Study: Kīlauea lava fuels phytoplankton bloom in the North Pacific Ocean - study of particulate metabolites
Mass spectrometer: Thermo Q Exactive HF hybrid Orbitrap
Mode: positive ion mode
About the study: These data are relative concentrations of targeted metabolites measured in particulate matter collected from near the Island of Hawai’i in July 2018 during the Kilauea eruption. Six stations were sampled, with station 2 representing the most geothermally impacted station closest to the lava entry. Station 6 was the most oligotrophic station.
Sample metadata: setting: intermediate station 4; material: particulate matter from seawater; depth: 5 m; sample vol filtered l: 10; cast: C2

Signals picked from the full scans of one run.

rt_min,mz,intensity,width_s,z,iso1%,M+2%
0.57,226.053,1.1e5,3,-,-,-
0.57,116.071,9.3e4,4,-,-,-
0.57,259.148,9.3e4,3,-,-,-
0.57,177.055,9.2e4,4,-,-,-
0.57,223.097,8.2e4,2,-,-,-
0.57,155.107,8.2e4,3,-,-,-
0.57,185.154,8.1e4,3,-,-,-
0.57,151.112,7.5e4,3,-,-,-
0.57,198.001,4.6e4,3,-,-,-
0.57,163.075,4.5e4,3,-,-,-
0.57,149.096,4.4e4,3,-,-,-
0.57,104.027,3.9e4,2,-,-,-
0.58,102.013,4.4e5,4,-,-,-
0.59,161.014,8.7e5,2,-,-,-
0.59,279.977,9.1e5,2,-,-,-
0.59,323.091,8.7e5,2,-,-,-
0.59,299.474,8.3e5,2,-,-,-
0.59,208.039,8.3e5,2,-,-,-
0.59,315.438,8.1e5,1,-,-,-
0.59,225.987,7.6e5,1,-,-,-
0.59,261.461,6.7e5,2,-,-,-
0.60,330.940,9.3e5,1,-,-,-
0.60,206.468,8.4e5,1,-,-,-
0.60,199.478,8.4e5,3,-,-,-
0.60,265.967,8.1e5,4,-,-,-
0.60,195.977,7.9e5,1,-,-,-
0.60,273.962,7.8e5,1,-,-,-
0.60,287.966,7.7e5,2,-,-,-
0.60,360.441,7.4e5,1,-,-,-
0.60,97.045,7.2e5,2,-,-,-
0.60,186.971,7.2e5,2,-,-,-
0.60,279.960,7.0e5,2,-,-,-
0.60,239.034,6.8e5,2,-,-,-
0.60,104.908,9.3e5,2,-,-,-
0.60,341.419,8.9e5,1,-,-,-
0.60,183.017,8.6e5,3,-,-,-
0.60,327.278,8.3e5,2,-,-,-
0.60,102.533,8.2e5,2,-,-,-
0.60,339.946,7.9e5,1,-,-,-
0.60,293.302,7.1e5,2,-,-,-
0.60,164.492,6.0e5,3,-,-,-
0.60,117.061,5.3e5,2,-,-,-
0.61,437.404,9.0e5,2,-,-,-
0.61,286.444,8.5e5,2,-,-,-
0.61,367.924,8.2e5,2,-,-,-
0.61,373.249,7.9e5,2,-,-,-
0.61,128.495,7.3e5,2,-,-,-
0.61,292.625,7.1e5,2,-,-,-
0.61,120.976,6.9e5,2,-,-,-
0.61,260.988,6.6e5,2,-,-,-
0.61,442.872,6.0e5,2,-,-,-
0.61,491.364,9.3e5,2,2,99,-
0.61,102.528,9.3e5,3,-,-,-
0.61,165.016,9.3e5,3,-,-,-
0.61,140.534,9.3e5,4,-,-,-
0.61,231.975,9.2e5,2,-,-,-
0.61,176.025,9.1e5,3,-,-,-
0.61,372.583,8.9e5,2,-,-,-
0.61,500.351,8.3e5,2,-,-,-
0.61,360.410,8.2e5,2,-,-,-
0.61,178.015,8.2e5,2,-,-,-
0.61,351.912,7.9e5,2,-,-,-
0.61,366.428,7.8e5,2,-,-,-
0.61,299.943,7.8e5,2,-,-,-
0.61,181.979,7.4e5,3,-,-,-
0.61,432.937,7.3e5,3,-,-,-
0.61,433.933,7.3e5,3,-,-,-
0.61,173.990,7.1e5,2,-,-,-
0.61,284.004,6.8e5,2,-,-,-
0.61,103.551,6.8e5,2,-,-,-
0.61,425.379,6.6e5,1,-,-,-
0.61,176.027,6.5e5,3,-,-,-
0.62,303.469,9.4e5,3,-,-,-
0.62,298.933,9.3e5,2,-,-,-
0.62,502.872,9.2e5,2,-,-,-
0.62,298.950,9.0e5,2,-,-,-
0.62,210.463,8.9e5,2,-,-,-
0.62,262.966,8.5e5,2,-,-,-
0.62,377.909,8.5e5,1,3,88,-
0.62,440.856,8.4e5,1,-,-,-
0.62,121.992,8.3e5,3,-,-,-
0.62,425.877,8.1e5,2,-,-,-
0.62,371.426,8.1e5,2,-,-,-
0.62,173.497,8.0e5,2,-,-,-
0.62,135.467,7.9e5,2,-,-,-
0.62,276.440,7.8e5,2,-,-,-
0.62,433.884,7.6e5,2,-,-,-
0.62,262.997,6.8e5,2,-,-,-
0.62,300.441,6.8e5,2,-,-,-
0.62,315.975,6.4e5,2,-,-,-
0.62,217.470,6.1e5,2,-,-,-
0.62,150.007,5.6e5,2,-,-,-
0.62,294.432,9.1e5,2,-,-,-
0.62,222.607,9.0e5,3,-,-,-
0.62,253.979,8.6e5,2,-,-,-
0.62,434.883,8.5e5,2,-,-,-
0.62,155.980,8.3e5,2,-,-,-
0.62,139.487,8.1e5,4,-,-,-
0.62,148.991,7.9e5,3,-,-,-
0.62,394.411,7.7e5,2,-,-,-
0.62,118.473,7.5e5,2,-,-,-
0.62,263.934,7.4e5,4,-,-,-
0.62,148.492,7.2e5,3,-,-,-
0.62,375.389,7.2e5,2,-,-,-
0.62,425.896,7.0e5,2,-,-,-
0.62,243.501,6.8e5,2,-,-,-
0.62,171.509,6.7e5,3,-,-,-
0.62,212.952,6.6e5,1,-,-,-
0.62,350.913,6.5e5,2,-,-,-
0.62,186.497,6.3e5,2,-,-,-
0.62,327.976,6.2e5,4,-,-,-
0.63,319.447,8.2e5,2,-,-,-
0.63,231.993,8.2e5,2,-,-,-
0.63,437.905,7.5e5,1,-,-,-
0.63,242.471,6.9e5,2,-,-,-
0.63,235.481,6.8e5,2,-,-,-
0.64,166.916,5.8e5,1,-,-,-
0.64,130.024,3.9e5,1,-,-,-
0.65,185.031,8.9e5,1,-,-,-
0.65,163.012,8.0e5,1,-,-,-
0.65,224.876,6.9e5,1,-,-,-
0.65,101.977,4.5e5,1,-,-,-
0.65,193.065,3.4e5,1,-,-,-
0.69,310.760,9.3e5,2,-,-,-
0.69,391.718,8.6e5,1,-,-,-
0.69,192.845,7.9e5,2,-,-,-
0.69,414.693,7.7e5,1,-,-,-
0.69,646.528,7.7e5,1,-,-,-
0.69,183.034,7.4e5,2,-,-,-
0.69,540.596,7.3e5,1,-,-,-
0.69,640.537,7.2e5,1,-,-,-
0.69,219.891,6.8e5,2,-,-,-
0.69,356.735,6.6e5,1,-,-,-
0.69,178.865,6.4e5,2,-,-,-
0.69,660.507,6.1e5,1,-,-,-
0.69,119.988,6.0e5,2,-,-,-
0.69,233.872,5.9e5,1,-,-,-
0.69,231.875,5.8e5,1,-,-,-
0.69,252.801,5.8e5,2,-,-,-
0.69,718.465,5.7e5,1,-,-,-
0.69,291.830,5.7e5,1,-,-,-
0.69,364.724,4.7e5,1,-,-,-
0.69,655.528,4.5e5,1,-,-,-
0.69,210.856,4.4e5,1,-,-,-
0.69,760.448,4.2e5,2,-,-,-
0.69,598.554,4.0e5,1,-,-,-
0.69,389.721,3.8e5,1,-,-,-
0.69,758.451,3.8e5,1,-,-,-
0.69,298.777,3.4e5,1,-,-,-
0.69,654.530,3.4e5,1,-,-,-
0.69,762.445,3.3e5,1,-,-,-
0.69,156.984,3.0e5,1,-,-,-
0.69,192.881,9.3e5,2,-,-,-
0.69,426.677,9.2e5,2,-,-,-
0.69,366.721,9.2e5,1,-,-,-
0.69,778.449,9.2e5,1,-,-,-
0.69,472.652,9.0e5,1,-,-,-
0.69,588.569,8.8e5,1,-,-,-
0.69,624.541,8.7e5,1,-,-,-
0.69,544.590,8.7e5,1,-,-,-
0.69,390.720,8.6e5,1,-,-,-
0.69,112.896,8.3e5,2,-,-,-
0.69,726.480,8.3e5,1,-,-,-
0.69,484.635,8.3e5,2,-,-,-
0.69,602.576,8.3e5,1,-,-,-
0.69,612.560,8.3e5,1,-,-,-
0.69,798.416,8.2e5,1,-,-,-
0.69,424.680,8.2e5,1,-,-,-
0.69,712.518,8.2e5,1,-,-,-
0.69,177.946,8.1e5,2,-,-,-
0.69,464.664,7.4e5,1,-,-,-
0.69,682.499,7.3e5,1,-,-,-
0.69,602.548,7.3e5,1,-,-,-
0.69,522.622,7.3e5,1,-,-,-
0.69,796.419,7.2e5,1,-,-,-
0.69,190.848,7.2e5,1,-,-,-
0.69,482.638,7.0e5,1,-,-,-
0.69,706.483,6.9e5,1,-,-,-
0.69,250.840,6.9e5,2,-,-,-
0.69,720.490,6.7e5,1,-,-,-
0.69,698.495,6.7e5,1,-,-,-
0.69,320.770,6.7e5,2,-,-,-
0.69,650.565,6.6e5,1,-,-,-
0.69,600.551,6.4e5,1,-,-,-
0.69,173.916,6.3e5,2,-,-,-
0.69,830.432,6.3e5,1,-,-,-
0.69,680.502,6.2e5,1,-,-,-
0.69,826.439,6.2e5,1,-,-,-
0.69,658.510,5.9e5,1,-,-,-
0.69,238.820,5.9e5,1,-,-,-
0.69,620.548,5.8e5,1,-,-,-
0.69,502.633,5.7e5,1,-,-,-
0.69,486.632,5.7e5,1,-,-,-
0.69,598.598,5.7e5,2,-,-,-
0.69,800.413,5.5e5,1,-,-,-
0.69,532.607,5.3e5,1,-,-,-
0.69,98.920,5.1e5,2,-,-,-
0.69,496.644,4.9e5,1,-,-,-
0.69,670.519,4.8e5,1,-,-,-
0.69,554.602,4.8e5,1,-,-,-
0.69,788.433,4.8e5,1,-,-,-
0.69,175.913,4.7e5,2,-,-,-
0.69,568.580,4.7e5,1,-,-,-
0.69,714.515,4.5e5,1,-,-,-
0.69,398.733,4.5e5,2,-,-,-
0.69,648.525,3.8e5,1,-,-,-
0.69,338.778,3.8e5,1,-,-,-
0.69,202.959,3.7e5,1,-,-,-
0.69,308.759,3.7e5,1,-,-,-
0.69,604.545,3.7e5,1,-,-,-
0.69,510.621,3.5e5,1,-,-,-
0.69,678.504,3.5e5,1,-,-,-
0.70,654.560,9.3e5,2,-,-,-
0.70,672.560,9.1e5,2,-,-,-
0.70,790.474,8.7e5,2,-,-,-
0.70,710.521,8.4e5,1,-,-,-
0.70,318.792,8.3e5,4,-,-,-
0.70,474.693,8.2e5,2,-,-,-
0.70,241.999,8.0e5,3,-,-,-
0.70,200.877,7.9e5,5,-,-,-
0.70,620.592,7.6e5,2,-,-,-
0.70,678.551,7.4e5,1,-,-,-
0.70,562.634,7.2e5,2,-,-,-
0.70,730.518,6.7e5,1,-,-,-
0.70,736.509,6.4e5,1,-,-,-
0.70,656.557,6.4e5,1,-,-,-
0.70,494.662,5.8e5,1,-,-,-
0.70,540.640,5.7e5,1,-,-,-
0.70,610.579,5.6e5,1,-,-,-
0.70,612.604,5.4e5,2,-,-,-
0.70,532.651,5.4e5,1,-,-,-
0.70,306.808,5.3e5,3,-,-,-
0.70,202.856,5.1e5,2,-,-,-
0.70,300.771,5.0e5,1,-,-,-
0.70,482.681,4.6e5,1,-,-,-
0.70,285.882,4.2e5,2,-,-,-
0.70,169.964,4.2e5,5,-,-,-
0.70,416.688,3.8e5,2,-,-,-
0.70,398.752,3.7e5,2,-,-,-
0.70,406.765,3.2e5,2,-,-,-
0.70,338.785,9.1e5,2,-,-,-
0.70,602.636,9.0e5,2,-,-,-
0.70,328.820,8.6e5,4,-,-,-
0.70,396.744,8.3e5,2,-,-,-
0.70,682.589,8.1e5,2,-,-,-
0.70,686.583,8.0e5,2,-,-,-
0.70,742.544,7.7e5,2,-,-,-
0.70,458.697,7.5e5,2,-,-,-
0.70,662.592,7.3e5,3,-,-,-
0.70,277.098,7.3e5,3,-,-,-
0.70,548.671,7.1e5,2,-,-,-
0.70,516.656,7.1e5,2,-,-,-
0.70,183.945,7.0e5,6,-,-,-
0.70,342.779,7.0e5,2,-,-,-
0.70,802.499,6.9e5,2,-,-,-
0.70,376.750,6.8e5,4,-,-,-
0.70,514.659,6.7e5,2,-,-,-
0.70,504.675,6.6e5,2,-,-,-
0.70,800.503,6.5e5,2,-,-,-
0.70,744.541,6.1e5,2,-,-,-
0.70,606.630,6.1e5,2,-,-,-
0.70,664.589,5.9e5,2,-,-,-
0.70,740.547,5.6e5,2,-,-,-
0.70,444.737,5.4e5,3,-,-,-
0.70,270.844,5.4e5,1,-,-,-
0.70,660.594,5.3e5,2,-,-,-
0.70,542.680,5.2e5,2,-,-,-
0.70,622.633,5.2e5,2,-,-,-
0.70,632.571,4.7e5,2,-,-,-
0.70,225.926,4.7e5,4,-,-,-
0.70,378.747,4.7e5,2,-,-,-
0.70,446.717,4.6e5,2,-,-,-
0.70,502.694,4.2e5,2,-,-,-
0.70,283.884,4.0e5,1,-,-,-
0.70,227.923,3.4e5,6,-,-,-
0.71,498.744,9.4e5,2,-,-,-
0.71,194.928,9.4e5,2,-,-,-
0.71,692.618,9.1e5,2,-,-,-
0.71,268.864,9.0e5,2,-,-,-
0.71,614.662,8.8e5,2,-,-,-
0.71,622.693,8.3e5,1,-,-,-
0.71,494.750,8.0e5,2,-,-,-
0.71,484.721,7.9e5,2,-,-,-
0.71,750.576,7.8e5,1,-,-,-
0.71,638.653,7.4e5,1,-,-,-
0.71,348.814,7.2e5,1,-,-,-
0.71,406.772,7.1e5,1,-,-,-
0.71,632.662,6.9e5,1,-,-,-
0.71,234.894,6.9e5,1,-,-,-
0.71,278.875,6.7e5,1,-,-,-
0.71,696.612,6.6e5,1,-,-,-
0.71,210.906,6.6e5,2,-,-,-
0.71,670.623,6.5e5,1,-,-,-
0.71,386.779,6.2e5,2,-,-,-
0.71,552.709,6.0e5,2,-,-,-
0.71,524.687,5.9e5,1,-,-,-
0.71,754.570,5.7e5,1,-,-,-
0.71,740.608,5.6e5,1,-,-,-
0.71,616.659,5.6e5,2,-,-,-
0.71,526.685,5.6e5,2,-,-,-
0.71,202.874,5.1e5,4,-,-,-
0.71,270.861,5.0e5,2,-,-,-
0.71,682.649,4.9e5,1,-,-,-
0.71,674.618,4.4e5,1,-,-,-
0.71,406.784,4.2e5,5,-,-,-
0.71,728.582,3.9e5,1,-,-,-
0.71,107.967,3.7e5,3,-,-,-
0.71,448.817,8.7e5,2,-,-,-
0.71,446.820,8.7e5,2,-,-,-
0.71,646.685,8.4e5,1,-,-,-
0.71,584.732,8.0e5,2,-,-,-
0.71,182.079,7.9e5,2,-,-,-
0.71,220.934,7.8e5,2,-,-,-
0.71,396.790,7.6e5,1,-,-,-
0.71,564.735,6.7e5,2,-,-,-
0.71,704.643,6.5e5,1,-,-,-
0.71,580.694,6.4e5,1,-,-,-
0.71,336.852,6.0e5,2,-,-,-
0.71,624.690,5.3e5,1,-,-,-
0.71,288.922,5.0e5,1,-,-,-
0.71,280.890,4.7e5,1,-,-,-
0.71,193.974,4.0e5,2,-,-,-
0.71,446.734,3.8e5,2,-,-,-
0.71,245.078,3.4e5,6,-,-,-
0.72,348.825,4.7e5,4,-,-,-
0.72,192.024,4.3e5,4,-,-,-
0.72,229.155,4.0e5,4,-,-,-
0.72,250.051,3.2e5,4,-,-,-
0.72,290.866,7.3e5,4,-,-,-
0.72,232.908,4.8e5,3,-,-,-
0.72,170.068,4.5e5,2,-,-,-
0.72,214.006,3.5e5,2,-,-,-
0.72,222.606,3.4e5,7,-,-,-
0.73,252.144,9.1e5,4,-,-,-
0.73,148.060,7.8e5,3,-,-,-
0.73,290.848,3.3e5,7,-,-,-
0.73,464.724,2.4e5,2,-,-,-
0.73,129.066,8.4e5,3,-,-,-
0.73,143.048,8.4e5,12,-,-,-
0.73,604.573,6.3e5,3,-,-,-
0.73,780.446,4.3e5,3,-,-,-
0.73,666.525,4.0e5,3,-,-,-
0.73,271.919,3.8e5,5,-,-,-
0.73,378.729,3.3e5,3,-,-,-
0.73,288.851,3.2e5,5,-,-,-
0.73,406.765,3.1e5,4,-,-,-
0.73,506.627,2.9e5,2,-,-,-
0.73,351.744,2.8e5,5,-,-,-
0.74,528.614,8.1e5,5,-,-,-
0.74,121.032,7.8e5,3,-,-,-
0.74,112.051,7.1e5,2,-,-,-
0.74,664.529,5.7e5,2,-,-,-
0.74,584.576,5.1e5,5,-,-,-
0.74,291.069,5.0e5,2,-,-,-
0.74,552.605,4.5e5,2,-,-,-
0.74,424.680,4.0e5,5,-,-,-
0.74,178.865,3.8e5,5,-,-,-
0.74,700.493,3.8e5,2,-,-,-
0.74,396.737,3.6e5,4,-,-,-
0.74,426.677,3.5e5,5,-,-,-
0.74,293.786,3.2e5,5,-,-,-
0.74,704.487,3.2e5,4,-,-,-
0.74,544.591,2.5e5,4,-,-,-
0.74,353.741,2.5e5,3,-,-,-
0.74,364.725,2.4e5,5,-,-,-
0.74,524.620,7.1e5,5,-,-,-
0.74,406.705,6.0e5,5,-,-,-
0.74,189.123,6.0e5,3,-,-,-
0.74,256.984,5.5e5,10,-,-,-
0.74,101.026,5.3e5,18,-,-,-
0.74,396.755,4.4e5,7,-,-,-
0.74,148.097,4.2e5,7,-,-,-
0.74,180.894,4.1e5,10,-,-,-
0.74,530.611,4.1e5,4,-,-,-
0.74,394.818,4.1e5,7,-,-,-
0.74,642.534,4.0e5,3,-,-,-
0.74,231.875,3.7e5,8,-,-,-
0.74,484.635,3.4e5,5,-,-,-
0.74,356.735,3.3e5,4,-,-,-
0.74,464.664,3.2e5,5,-,-,-
0.74,338.778,3.0e5,5,-,-,-
0.74,119.084,2.9e5,2,-,-,-
0.74,238.821,2.8e5,4,-,-,-
0.74,522.623,2.8e5,4,-,-,-
0.74,588.569,2.8e5,4,-,-,-
0.74,540.597,2.7e5,4,-,-,-
0.74,662.532,2.7e5,2,-,-,-
0.74,408.762,2.7e5,2,-,-,-
0.74,640.537,2.3e5,4,-,-,-
0.74,646.528,2.3e5,2,-,-,-
0.74,428.674,2.1e5,5,-,-,-
0.74,600.552,2.1e5,2,-,-,-
0.75,190.107,8.7e5,3,-,-,-
0.75,470.655,7.2e5,5,-,-,-
0.75,267.095,4.5e5,2,-,-,-
0.75,366.722,4.4e5,6,-,-,-
0.75,610.564,4.2e5,2,-,-,-
0.75,192.845,3.9e5,8,-,-,-
0.75,252.837,3.8e5,6,-,-,-
0.75,310.760,3.7e5,7,-,-,-
